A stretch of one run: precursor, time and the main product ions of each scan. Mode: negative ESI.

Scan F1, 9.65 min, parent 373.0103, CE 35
332.9972 <5>
312.9903 <4>
292.9846 <9>
289.0074 <4>
284.9959 <5>
269.0015 <26>
266.9861 <12>
264.9897 <9>
248.9953 <63>
246.9996 <5>
228.9889 <100>
226.9927 <6>
216.9891 <6>
206.9869 <5>
198.9985 <9>
178.9923 <12>
154.9924 <5>
128.9963 <5>
116.9957 <5>
116.9281 <5>
112.9850 <6>
108.9902 <6>
92.9953 <7>
87.0083 <7>
84.9306 <7>
83.9304 <21>
68.9954 <6>
59.0135 <4>

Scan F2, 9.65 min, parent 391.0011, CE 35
350.9858 <13>
330.9811 <10>
304.9817 <17>
302.9854 <18>
286.9917 <21>
282.9988 <10>
266.9851 <100>
264.9887 <16>
262.9931 <12>
255.8377 <21>
242.9863 <14>
229.8585 <10>
228.8607 <19>
227.0113 <10>
218.9867 <10>
216.9882 <40>
214.9921 <9>
204.9890 <11>
202.9923 <10>
178.9925 <12>
174.9553 <25>
154.9922 <9>
146.9871 <11>
146.9606 <11>
132.9900 <9>
116.9949 <15>
112.9848 <13>
92.9952 <22>

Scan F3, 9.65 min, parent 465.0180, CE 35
341.0021 <26>
324.9895 <23>
320.9954 <58>
318.9798 <35>
316.9831 <23>
300.9896 <100>
290.9851 <45>
281.0202 <46>
280.9830 <71>
272.9945 <50>
268.9833 <31>
266.9852 <25>
261.0135 <63>
252.9886 <85>
241.0072 <26>
240.9888 <23>
228.9883 <34>
214.9922 <31>
178.9924 <25>
154.9917 <25>
152.9958 <23>
128.9960 <25>
112.9850 <47>
108.9901 <29>
102.9329 <29>
92.9952 <34>
78.9586 <25>
68.9952 <27>

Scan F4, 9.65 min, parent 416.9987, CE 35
356.9768 <46>
293.0011 <48>
290.9852 <70>
288.9889 <41>
273.0120 <29>
272.9947 <100>
272.9792 <28>
266.9858 <30>
253.0088 <29>
252.9885 <77>
248.9953 <39>
244.9833 <33>
240.9885 <42>
233.0026 <33>
228.9884 <47>
216.9881 <40>
205.0077 <30>
194.9865 <27>
185.0022 <26>
178.9921 <51>
170.9871 <36>
144.9905 <30>
128.9958 <30>
116.9953 <34>
112.9850 <61>
108.9902 <33>
92.9952 <54>
68.9953 <40>

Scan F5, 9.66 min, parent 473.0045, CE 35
328.9826 <100>
326.9862 <49>
324.9898 <60>
296.9949 <48>
284.9953 <57>
278.9857 <57>
276.9895 <55>
265.0075 <49>
264.9891 <48>
252.9882 <48>
248.9950 <56>
245.0018 <48>
240.9888 <61>
228.9882 <71>
216.9886 <57>
204.9886 <73>
192.9887 <59>
178.9923 <46>
170.9866 <61>
154.9923 <45>
152.9962 <46>
146.9867 <71>
112.9849 <92>
108.9902 <50>
94.9943 <63>
92.9952 <72>
87.0084 <49>
68.9954 <50>

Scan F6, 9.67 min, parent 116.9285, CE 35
116.9278 <61>
99.9252 <100>

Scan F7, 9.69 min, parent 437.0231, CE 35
336.9893 <21>
328.9829 <13>
316.9836 <17>
313.0074 <30>
308.9948 <17>
293.0010 <62>
290.9853 <24>
288.9892 <17>
272.9944 <100>
268.9840 <13>
266.9851 <21>
252.9882 <90>
248.9964 <15>
240.9880 <14>
222.9986 <14>
216.9886 <22>
202.9924 <14>
182.9866 <14>
170.9867 <14>
154.9921 <14>
152.9953 <14>
146.9867 <17>
116.9278 <16>
112.9849 <27>
108.9901 <21>
92.9952 <12>
78.9584 <12>
68.9954 <13>

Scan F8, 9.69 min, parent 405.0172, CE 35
344.9965 <5>
324.9896 <10>
304.9832 <6>
301.0070 <10>
296.9942 <9>
281.0005 <43>
280.9854 <6>
278.9859 <8>
277.0064 <5>
276.9886 <8>
266.9857 <6>
260.9944 <75>
254.9857 <10>
240.9883 <100>
231.0044 <9>
228.9886 <7>
216.9884 <7>
204.9884 <10>
190.9918 <8>
170.9871 <6>
154.9916 <8>
128.9960 <6>
116.9955 <7>
116.9280 <6>
112.9850 <11>
108.9900 <5>
92.9951 <10>
68.9953 <10>

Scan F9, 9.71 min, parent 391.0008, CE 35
350.9852 <13>
330.9801 <14>
304.9822 <11>
302.9862 <12>
286.9913 <20>
282.9981 <8>
266.9850 <100>
264.9890 <17>
255.8376 <24>
254.9856 <10>
244.9834 <9>
242.9855 <12>
229.8585 <11>
228.8610 <19>
227.0117 <10>
222.9975 <10>
218.9870 <8>
216.9883 <42>
192.9898 <8>
178.9922 <15>
174.9554 <19>
170.9872 <11>
116.9951 <20>
112.9849 <11>
108.9902 <12>
102.9330 <13>
92.9952 <10>
68.9953 <16>

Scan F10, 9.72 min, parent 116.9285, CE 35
116.9279 <61>
99.9252 <100>

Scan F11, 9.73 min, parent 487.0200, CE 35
366.9798 <20>
363.0040 <21>
342.9976 <43>
340.9817 <38>
338.9856 <26>
322.9915 <83>
318.9801 <19>
302.9855 <100>
290.9852 <43>
282.9803 <20>
274.9927 <20>
272.9943 <21>
264.9889 <20>
254.9861 <20>
252.9887 <22>
248.9952 <19>
216.9884 <31>
206.9871 <24>
204.9884 <28>
192.9888 <21>
178.9925 <19>
170.9872 <21>
154.9923 <19>
146.9866 <26>
112.9849 <41>
108.9901 <21>
92.9954 <23>
68.9954 <22>

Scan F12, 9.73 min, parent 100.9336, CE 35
100.9330 <100>
83.9303 <66>
57.0341 <11>
41.0029 <3>

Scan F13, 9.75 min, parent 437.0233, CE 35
376.9817 <12>
356.9972 <9>
356.9759 <15>
336.9897 <12>
316.9843 <11>
313.0071 <27>
293.0012 <52>
290.9845 <15>
288.9893 <13>
272.9944 <100>
268.9839 <10>
266.9857 <19>
264.9881 <9>
252.9884 <69>
250.9927 <10>
248.9957 <10>
240.9883 <15>
216.9886 <13>
192.9886 <15>
182.9863 <10>
170.9866 <15>
152.9955 <13>
146.9869 <11>
116.9952 <11>
112.9849 <18>
108.9902 <11>
92.9952 <10>
68.9956 <11>

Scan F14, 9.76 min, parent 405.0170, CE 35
344.9759 <5>
324.9893 <8>
304.9846 <7>
301.0070 <14>
296.9951 <9>
281.0004 <34>
278.9849 <9>
276.9885 <11>
260.9943 <60>
256.9840 <4>
254.9851 <8>
252.9887 <5>
240.9882 <100>
238.9924 <7>
232.9832 <5>
231.0040 <6>
228.9890 <8>
216.9882 <7>
210.9982 <6>
204.9892 <5>
202.9926 <5>
190.9923 <7>
116.9276 <8>
112.9849 <8>
92.9952 <7>
68.9954 <7>

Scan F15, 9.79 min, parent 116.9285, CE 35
116.9279 <57>
99.9252 <100>

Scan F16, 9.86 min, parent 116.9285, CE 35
116.9279 <57>
99.9252 <100>

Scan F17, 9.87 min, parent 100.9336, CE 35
100.9331 <100>
83.9304 <65>
57.0341 <6>

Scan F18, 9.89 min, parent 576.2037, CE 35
576.2016 <21>
279.2315 <53>
236.9250 <8>
235.9172 <13>
222.9333 <10>
220.9304 <8>
205.9305 <11>
204.9227 <7>
196.8940 <22>
196.0371 <9>
194.0215 <8>
192.0065 <6>
181.9068 <11>
180.8989 <9>
179.8913 <8>
178.8835 <6>
171.0057 <6>
164.9042 <39>
163.8965 <30>
152.9951 <100>
150.9794 <6>
141.9594 <26>
116.9280 <5>
114.9486 <14>
100.9330 <20>
99.9252 <8>
96.9691 <6>
78.9586 <83>

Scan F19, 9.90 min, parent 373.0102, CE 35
332.9970 <4>
329.1542 <5>
312.9908 <7>
289.0085 <6>
284.9949 <5>
269.0013 <25>
266.9852 <6>
264.9888 <5>
248.9951 <69>
228.9888 <100>
216.9894 <7>
204.9886 <5>
198.9983 <6>
178.9922 <12>
116.9954 <4>
112.9851 <5>
108.9902 <5>
92.9953 <7>
87.0083 <8>
84.9306 <12>
83.9304 <28>
68.9953 <7>

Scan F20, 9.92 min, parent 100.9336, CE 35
100.9330 <100>
83.9303 <70>
57.0341 <5>
41.0029 <3>

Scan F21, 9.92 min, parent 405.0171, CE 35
324.9893 <7>
304.9840 <8>
301.0076 <13>
296.9955 <7>
281.0006 <42>
278.9843 <9>
276.9892 <7>
260.9945 <79>
258.9981 <6>
254.9855 <8>
248.9956 <6>
240.9884 <100>
238.9920 <9>
233.0023 <5>
231.0047 <5>
216.9881 <5>
190.9924 <6>
164.9957 <6>
154.9921 <6>
152.9959 <7>
132.9903 <5>
128.9961 <5>
116.9279 <6>
112.9850 <8>
108.9902 <6>
92.9952 <10>
87.0083 <5>
68.9953 <10>

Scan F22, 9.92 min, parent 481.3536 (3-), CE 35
481.3516 <100>
463.3413 <5>
461.0027 <2>
440.9945 <2>
437.3622 <11>
420.9889 <3>
419.3518 <6>
401.3409 <4>
400.9829 <5>
380.9756 <3>
360.9890 <2>
357.0132 <2>
337.2731 <2>
337.0075 <5>
336.9893 <2>
319.2629 <4>
317.0011 <5>
316.9833 <2>
307.2631 <9>
296.9950 <4>
290.9847 <2>
288.9893 <2>
272.9947 <2>
256.2351 <5>
255.2319 <3>
149.6281 <2>
149.6178 <3>
149.6078 <2>

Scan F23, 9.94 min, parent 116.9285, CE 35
116.9279 <57>
99.9252 <100>

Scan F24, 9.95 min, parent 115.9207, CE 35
115.9200 <56>
99.9252 <100>

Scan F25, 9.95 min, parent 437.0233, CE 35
356.9975 <8>
356.9753 <8>
336.9893 <9>
316.9842 <9>
313.0072 <25>
293.0010 <52>
290.9854 <16>
272.9944 <100>
268.9833 <12>
266.9846 <14>
252.9883 <76>
243.0051 <8>
228.9901 <7>
222.9980 <17>
220.9833 <9>
217.0070 <8>
216.9885 <18>
204.9894 <8>
170.9866 <8>
152.9955 <16>
146.9870 <10>
128.9962 <10>
116.9954 <8>
116.9278 <10>
112.9848 <15>
94.9943 <10>
92.9954 <12>
68.9953 <16>

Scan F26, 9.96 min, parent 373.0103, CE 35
312.9896 <4>
292.9845 <6>
269.0007 <26>
266.9846 <5>
264.9883 <7>
248.9944 <64>
244.9837 <5>
228.9884 <100>
216.9884 <8>
206.9863 <5>
204.9894 <4>
198.9980 <7>
178.9919 <13>
116.9278 <6>
112.9851 <4>
92.9953 <8>
87.0083 <4>
84.9305 <8>
83.9304 <19>
68.9954 <6>
59.0134 <5>

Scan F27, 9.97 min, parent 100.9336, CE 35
100.9330 <100>
83.9303 <65>
57.0340 <5>

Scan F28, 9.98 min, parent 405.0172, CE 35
386.7875 <4>
324.9890 <9>
304.9829 <8>
301.0073 <10>
296.9951 <7>
281.0005 <47>
278.9844 <10>
276.9886 <9>
260.9944 <83>
256.9832 <4>
254.9853 <6>
252.9896 <5>
240.9883 <100>
238.9921 <9>
231.0045 <7>
228.9894 <8>
204.9884 <6>
190.9924 <8>
185.1173 <12>
180.9891 <4>
141.1278 <6>
116.9956 <5>
116.9280 <5>
112.9850 <6>
108.9901 <5>
92.9953 <10>
68.9954 <9>

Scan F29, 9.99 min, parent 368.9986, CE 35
328.9825 <12>
288.9891 <18>
284.9952 <13>
268.9830 <14>
264.9892 <56>
245.0198 <11>
244.9832 <100>
240.9883 <15>
236.9945 <14>
225.0136 <29>
216.9884 <89>
205.0072 <47>
198.9981 <21>
194.9864 <17>
185.0014 <17>
178.9917 <89>
170.9868 <19>
166.9921 <17>
154.9920 <18>
128.9960 <16>
116.9952 <17>
112.9851 <13>
108.9900 <13>
98.9553 <55>
96.9595 <63>
94.9945 <15>
92.9954 <16>
68.9952 <19>

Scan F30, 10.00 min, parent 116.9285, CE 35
116.9279 <57>
99.9252 <100>

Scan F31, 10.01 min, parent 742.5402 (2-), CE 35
742.5365 <69>
279.2318 <100>
255.2321 <36>

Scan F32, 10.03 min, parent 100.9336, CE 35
100.9330 <100>
83.9304 <68>
57.0341 <6>

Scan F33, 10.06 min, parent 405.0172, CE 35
324.9909 <7>
301.0074 <11>
281.0012 <40>
278.9865 <6>
276.9897 <8>
260.9951 <73>
258.9983 <6>
256.9834 <4>
254.9856 <8>
252.9887 <4>
241.9928 <4>
240.9889 <100>
238.9929 <5>
231.0049 <9>
228.9891 <4>
216.9888 <7>
212.9966 <4>
210.9991 <4>
204.9887 <7>
192.9889 <5>
190.9922 <6>
152.9963 <4>
146.9871 <5>
116.9954 <5>
116.9280 <6>
112.9851 <8>
92.9954 <7>
68.9954 <5>

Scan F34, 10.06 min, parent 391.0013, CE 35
330.9801 <6>
286.9912 <27>
283.8333 <7>
266.9851 <100>
264.9890 <6>
255.8500 <11>
255.8377 <30>
254.8398 <12>
245.8540 <8>
239.8546 <10>
239.8429 <7>
238.9927 <6>
229.8587 <15>
228.8607 <25>
227.8437 <9>
216.9883 <44>
214.9923 <7>
211.8488 <9>
210.8503 <7>
170.9864 <7>
169.9079 <11>
153.9130 <13>
140.9955 <6>
128.9959 <6>
116.9952 <8>
114.9489 <7>
112.9850 <7>
92.9954 <7>

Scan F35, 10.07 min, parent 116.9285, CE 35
116.9279 <54>
99.9252 <100>

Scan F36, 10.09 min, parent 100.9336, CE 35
100.9330 <100>
83.9304 <76>
57.0341 <5>

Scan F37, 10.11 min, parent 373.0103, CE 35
329.1546 <5>
292.9844 <6>
289.0067 <5>
269.0007 <20>
266.9862 <5>
264.9882 <9>
248.9945 <61>
228.9884 <100>
226.9928 <5>
206.9866 <5>
204.9894 <4>
200.9963 <4>
198.9978 <10>
178.9917 <9>
154.9921 <5>
112.9850 <6>
108.9901 <5>
92.9952 <5>
87.0083 <6>
84.9305 <9>
83.9303 <20>
68.9953 <6>
59.0136 <5>

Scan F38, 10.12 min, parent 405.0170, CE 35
324.9895 <5>
321.0124 <4>
304.9843 <5>
301.0069 <14>
281.0005 <51>
276.9892 <6>
260.9944 <80>
256.9832 <7>
254.9855 <8>
240.9884 <100>
231.0043 <6>
216.9883 <7>
210.9992 <5>
204.9889 <6>
197.0028 <5>
190.9920 <5>
188.9966 <4>
173.0018 <6>
166.9922 <6>
120.9903 <4>
112.9852 <6>
92.9952 <7>
68.9954 <7>

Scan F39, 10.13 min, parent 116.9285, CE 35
116.9279 <61>
99.9252 <100>

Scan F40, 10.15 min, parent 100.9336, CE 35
100.9330 <100>
83.9304 <68>
57.0341 <5>

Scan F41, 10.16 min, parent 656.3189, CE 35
112.9850 <100>

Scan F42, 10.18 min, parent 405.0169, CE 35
324.9901 <7>
304.9843 <5>
301.0084 <11>
281.0013 <47>
278.9859 <6>
276.9896 <7>
260.9950 <65>
256.9839 <5>
254.9857 <4>
253.0082 <4>
240.9888 <100>
238.9933 <5>
231.0047 <7>
228.9888 <4>
216.9894 <4>
214.9930 <4>
209.0015 <4>
204.9888 <8>
190.9923 <6>
116.9954 <5>
116.9280 <5>
112.9851 <8>
92.9952 <7>
68.9955 <4>

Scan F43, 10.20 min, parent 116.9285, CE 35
116.9279 <59>
99.9252 <100>

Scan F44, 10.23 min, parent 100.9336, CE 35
100.9330 <100>
83.9304 <66>
57.0341 <6>

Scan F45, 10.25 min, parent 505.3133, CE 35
505.3117 <9>
280.2350 <100>
279.2317 <44>
225.0717 <5>
224.0684 <11>
168.0424 <4>
78.9586 <11>

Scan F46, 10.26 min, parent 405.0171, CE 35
344.9971 <4>
324.9906 <7>
304.9846 <6>
301.0078 <11>
296.9950 <5>
281.0013 <56>
276.9897 <8>
260.9950 <79>
258.9993 <6>
256.9836 <5>
254.9858 <6>
240.9889 <100>
231.0047 <6>
228.9889 <5>
216.9890 <5>
210.9983 <5>
204.9892 <5>
200.9966 <4>
183.1023 <5>
170.9868 <5>
154.9921 <5>
146.9870 <5>
132.9901 <5>
128.9962 <4>
116.9953 <5>
112.9851 <8>
92.9953 <9>
68.9954 <7>

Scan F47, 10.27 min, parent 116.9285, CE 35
116.9279 <57>
99.9252 <100>

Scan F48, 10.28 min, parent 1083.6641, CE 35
564.3286 <22>
504.3076 <96>
279.2314 <100>
224.0682 <9>

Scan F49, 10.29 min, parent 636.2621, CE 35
116.9279 <100>

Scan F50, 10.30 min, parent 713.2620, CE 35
607.2324 <6>
268.9851 <4>
224.0684 <14>
210.0525 <5>
193.9258 <29>
192.9280 <13>
168.0424 <4>
149.9361 <47>
148.9385 <5>
147.9205 <100>
146.9227 <34>
130.9390 <6>
119.9256 <13>
105.9465 <7>
103.9308 <50>
102.9330 <55>
93.9466 <7>
91.9309 <5>
78.9586 <17>

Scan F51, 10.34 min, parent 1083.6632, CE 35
564.3285 <18>
504.3075 <83>
279.2313 <100>
224.0682 <9>

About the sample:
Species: Homo sapiens
Instrument: Thermo Orbitrap Fusion Lumos Tribrid
Study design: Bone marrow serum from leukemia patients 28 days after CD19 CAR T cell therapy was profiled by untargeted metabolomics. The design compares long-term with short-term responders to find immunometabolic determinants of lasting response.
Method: reversed-phase negative
Time: day 28 after CAR T infusion
Treatment: CD19 CAR T cell therapy
Material: bone marrow serum
Clinical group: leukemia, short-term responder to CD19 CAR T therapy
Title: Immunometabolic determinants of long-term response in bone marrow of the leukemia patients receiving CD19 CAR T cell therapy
